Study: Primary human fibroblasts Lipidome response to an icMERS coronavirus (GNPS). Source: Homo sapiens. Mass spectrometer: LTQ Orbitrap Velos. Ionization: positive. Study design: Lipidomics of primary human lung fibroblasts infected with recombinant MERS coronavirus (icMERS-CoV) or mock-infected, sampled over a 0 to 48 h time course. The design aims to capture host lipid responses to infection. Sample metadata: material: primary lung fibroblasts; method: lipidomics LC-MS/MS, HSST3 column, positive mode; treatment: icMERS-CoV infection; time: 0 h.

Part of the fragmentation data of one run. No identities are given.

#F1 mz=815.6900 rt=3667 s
(797.7961,30.5), (186.0963,6.7), (185.0878,22.9), (184.0629,100.0)

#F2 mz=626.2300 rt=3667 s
(371.1182,8.4), (369.1221,4.4), (357.0654,7.0), (355.0688,4.7), (313.1133,4.1), (301.0577,26.1), (300.0619,12.7), (299.0610,31.8),
(297.0997,22.2), (296.1036,11.3), (295.1025,29.3), (283.0474,15.5), (282.0505,7.7), (281.0500,19.4), (241.0908,24.7), (240.0947,18.1),
(239.0943,56.1), (227.0385,35.7), (226.0423,24.1), (225.0423,91.9), (223.0802,45.3), (222.0841,30.6), (221.0838,100.0), (209.0125,4.1),
(207.0314,9.5), (167.0549,18.3), (151.0411,15.6), (150.0432,8.1), (149.0444,69.5), (147.0650,5.9)

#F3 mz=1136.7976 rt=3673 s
(1120.0537,38.5), (1119.3730,17.4), (1118.7188,100.0), (1110.1643,34.9), (1107.5078,77.9), (1091.6122,40.3), (1079.1342,16.7), (1077.3588,41.9),
(1076.0303,21.0), (1061.8346,26.8), (1052.4819,35.4), (1037.0529,17.1), (1014.9893,23.7), (1009.6338,81.1), (1008.9395,28.0), (994.1409,21.6),
(990.7351,34.8), (964.2843,31.6), (953.1577,25.1), (932.9393,26.1), (901.7635,19.5), (879.5240,39.7), (860.6261,34.2), (812.7866,28.1),
(724.1258,27.6), (717.4418,25.4), (710.5632,26.8), (679.5893,26.2), (650.6536,18.9), (640.7024,29.1), (603.2632,20.7), (552.6066,17.8),
(515.5103,26.6), (514.3578,21.0), (462.4109,32.8), (390.3600,24.3)

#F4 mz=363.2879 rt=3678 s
(347.2893,5.0), (345.3040,65.1), (344.3231,4.4), (327.3156,10.4), (319.3470,4.3), (307.2959,59.8), (305.1961,4.1), (303.3108,12.4),
(289.2747,10.6), (265.2151,22.0), (261.3205,34.4), (257.1809,5.0), (247.0502,100.0), (237.1271,4.9), (223.1577,5.4), (205.2487,10.4),
(195.2140,9.1), (192.2470,5.8), (191.2029,61.6), (179.0233,7.2), (177.1136,7.6), (175.1852,5.3), (165.1925,14.7), (151.1369,7.9),
(149.0671,21.0), (135.1438,8.5), (123.1252,13.2), (117.0071,71.9), (109.1431,12.8), (99.1138,45.5), (95.0474,12.5)

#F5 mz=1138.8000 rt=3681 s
(1121.0868,100.0), (1106.9082,15.4), (1100.9062,32.8), (1097.6155,10.8), (1076.0663,23.5), (1061.2488,21.1), (1050.9921,22.2), (1039.1768,17.7),
(1007.1941,13.4), (997.7295,11.4), (992.5712,17.1), (936.9745,12.2), (890.5619,22.0), (840.7345,18.0), (828.0890,20.1), (826.7617,15.8),
(812.9801,12.0), (810.9091,53.0), (804.7417,31.4), (790.9036,14.1), (769.6479,16.9), (747.5448,10.4), (745.5618,16.9), (725.8201,24.2),
(662.5288,9.8), (651.6612,13.3), (633.7709,15.0), (615.6577,14.2), (605.7832,18.5), (579.7830,12.5), (575.6366,17.8), (516.6260,12.3),
(513.5575,11.6), (443.4412,17.8), (377.2955,29.5), (324.3445,16.8)

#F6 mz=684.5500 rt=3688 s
(489.0554,5.7), (475.0014,6.7), (429.0876,81.6), (418.9937,5.8), (415.0356,4.0), (400.9840,10.2), (359.0273,100.0), (355.0689,81.2),
(341.0165,58.6), (299.0608,17.6), (295.1026,5.7), (285.0088,13.7), (281.0502,11.8), (239.0942,21.6), (225.0422,26.5), (223.0627,5.4),
(221.0837,36.9), (167.0549,5.8), (149.0444,24.1)

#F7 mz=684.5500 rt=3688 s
(666.7989,7.0), (430.0888,13.3), (429.1651,100.0), (355.1065,17.9), (341.0503,14.4)

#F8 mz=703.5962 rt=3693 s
(686.6807,25.2), (685.8141,100.0), (684.9976,21.7), (671.6285,4.1), (667.6870,9.5), (657.8120,5.3), (647.4790,21.1), (645.7167,13.3),
(644.7681,5.5), (643.6104,12.7), (642.7977,5.5), (618.6476,5.1), (615.7570,4.5), (605.7269,5.9), (573.4816,5.8), (504.3986,8.5),
(391.4058,5.0), (365.3152,25.2), (364.3382,29.6), (340.3877,8.2), (184.0672,48.6)

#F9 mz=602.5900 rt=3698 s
(602.5817,10.9), (584.5748,5.0), (282.2782,6.8), (264.2677,36.0), (262.2520,9.9), (254.2469,18.3), (252.2677,5.6), (250.2522,4.2),
(236.2364,100.0), (224.2365,10.5)

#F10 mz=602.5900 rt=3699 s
(585.5834,8.6), (584.6485,100.0), (572.6635,14.9), (265.2344,4.2), (264.2893,15.9), (262.2313,6.5), (236.2374,42.7)

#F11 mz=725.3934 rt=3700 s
(708.3286,45.8), (707.0272,4.6), (351.3871,100.0), (340.0421,23.5), (333.3608,28.1)

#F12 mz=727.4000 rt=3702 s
(710.4899,63.1), (709.8020,52.3), (709.0084,25.2), (670.7185,6.6), (669.7008,8.9), (667.6302,4.1), (609.7112,7.4), (454.4781,5.6),
(453.3898,15.2), (352.4093,57.5), (351.3707,100.0), (342.0296,21.1), (341.0281,8.5), (340.1277,20.2), (335.3796,15.7), (334.4046,13.8),
(333.4082,23.7)
